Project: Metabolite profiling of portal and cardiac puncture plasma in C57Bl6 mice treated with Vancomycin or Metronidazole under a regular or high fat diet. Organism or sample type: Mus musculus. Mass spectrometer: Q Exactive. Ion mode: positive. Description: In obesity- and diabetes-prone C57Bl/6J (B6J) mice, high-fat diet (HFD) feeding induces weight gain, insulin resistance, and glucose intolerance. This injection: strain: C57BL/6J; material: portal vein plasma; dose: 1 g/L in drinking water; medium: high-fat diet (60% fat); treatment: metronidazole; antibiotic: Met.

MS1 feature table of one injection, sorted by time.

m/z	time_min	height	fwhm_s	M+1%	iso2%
498.285	4.69	1.8e6	2	29	-
516.296	4.69	1.5e6	2	21	-
184.026	4.69	5.5e5	2	-	-
282.277	4.69	4.3e5	3	-	-
482.291	4.69	3.5e5	2	-	-
339.286	4.69	3.4e5	2	-	-
337.271	4.69	4.5e5	2	-	-
500.301	4.69	4.2e5	2	-	-
190.013	4.69	3.3e5	2	-	-
561.352	4.70	4.5e5	2	-	-
159.038	4.70	6.9e5	1	-	-
639.789	4.70	4.9e5	1	-	-
283.173	4.71	3.6e5	2	-	-
284.204	4.71	1.2e6	1	-	-
139.053	4.71	8.4e5	2	-	-
157.027	4.73	2.2e6	2	-	-
259.073	4.73	1.6e6	4	-	-
639.772	4.73	9.0e5	2	-	-
250.109	4.73	3.0e5	3	-	-
159.884	4.73	3.3e5	3	-	-
322.140	4.74	1.3e6	2	-	-
161.026	4.74	1.1e6	4	-	-
240.179	4.75	3.9e5	3	-	-
157.041	4.75	2.4e6	5	-	-
159.943	4.75	1.1e6	3	-	-
256.174	4.77	1.2e6	6	-	-
218.047	4.77	1.2e6	4	-	-
160.003	4.78	3.8e5	12	-	-
83.016	4.79	1.0e6	10	-	-
101.003	4.80	2.2e6	7	-	-
159.945	4.81	1.1e6	2	-	-
639.793	4.81	9.4e5	4	-	-
159.886	4.81	3.0e5	2	-	-
81.014	4.82	1.6e6	5	-	-
391.099	4.83	8.6e5	6	-	-
157.041	4.84	1.2e6	2	-	-
81.023	4.85	5.7e5	5	-	-
160.030	4.87	7.2e5	2	-	-
171.148	4.88	3.5e5	2	-	-
198.184	4.88	3.0e5	3	-	-
383.113	4.88	6.8e5	3	-	-
175.001	4.88	2.8e5	3	-	-
295.064	4.89	5.9e5	3	-	-
200.100	4.90	5.9e5	2	-	-
139.049	4.90	5.8e5	3	-	-
639.778	4.91	5.5e5	3	-	-
83.016	4.91	3.0e5	2	-	-
273.082	4.91	1.1e6	3	-	-
335.003	4.92	6.0e5	2	-	-
271.090	4.92	2.3e6	7	-	-
138.042	4.92	2.2e6	5	-	-
408.206	4.92	2.1e5	3	-	-
159.943	4.93	4.4e5	4	-	-
181.089	4.94	9.0e5	7	-	-
516.296	4.95	1.1e6	3	-	-
480.275	4.95	9.8e5	3	20	-
462.264	4.95	7.5e5	3	22	-
538.278	4.95	6.2e5	2	-	-
498.285	4.95	8.5e5	3	42	-
256.174	4.97	3.5e5	2	-	-
386.143	4.97	2.8e5	2	-	-
639.784	4.97	2.7e5	3	-	-
136.038	4.98	1.1e6	2	-	-
366.099	4.98	6.7e5	6	-	-
163.059	4.98	2.2e6	12	-	-
360.147	4.98	1.0e6	2	-	-
365.102	4.98	4.8e5	2	-	-
410.048	4.98	4.1e5	1	-	-
652.532	4.98	2.2e5	2	-	-
269.086	4.99	2.7e6	6	14	-
127.038	4.99	2.7e6	6	5	-
344.080	4.99	5.7e5	5	-	-
204.085	4.99	4.2e5	3	-	-
325.110	4.99	3.7e5	2	-	-
342.136	4.99	3.1e5	1	-	-
154.049	4.99	2.8e6	5	10	-
97.028	4.99	2.1e6	4	-	-
159.943	4.99	2.7e5	1	-	-
609.431	4.99	2.4e5	3	-	-
177.065	4.99	3.1e5	3	-	-
290.074	4.99	3.1e5	2	-	-
144.065	5.00	6.0e5	6	-	-
651.529	5.00	5.8e5	2	-	-
109.028	5.00	5.3e5	5	-	-
99.043	5.00	2.3e5	3	-	-
126.021	5.00	2.2e5	2	-	-
361.271	5.00	2.3e5	1	-	-
159.945	5.00	2.3e5	2	-	-
169.027	5.00	2.3e5	2	-	-
625.514	5.01	1.4e6	3	40	-
617.174	5.01	2.0e5	6	-	-
155.069	5.01	2.0e5	4	-	-
275.991	5.02	2.4e5	6	-	-
391.281	5.03	2.9e5	3	-	-
227.149	5.03	6.6e5	4	-	-
81.025	5.03	1.0e6	2	-	-
244.153	5.03	2.5e5	2	-	-
599.499	5.04	2.3e6	3	44	-
613.514	5.04	3.0e5	2	-	-
623.498	5.04	2.3e5	3	60	-
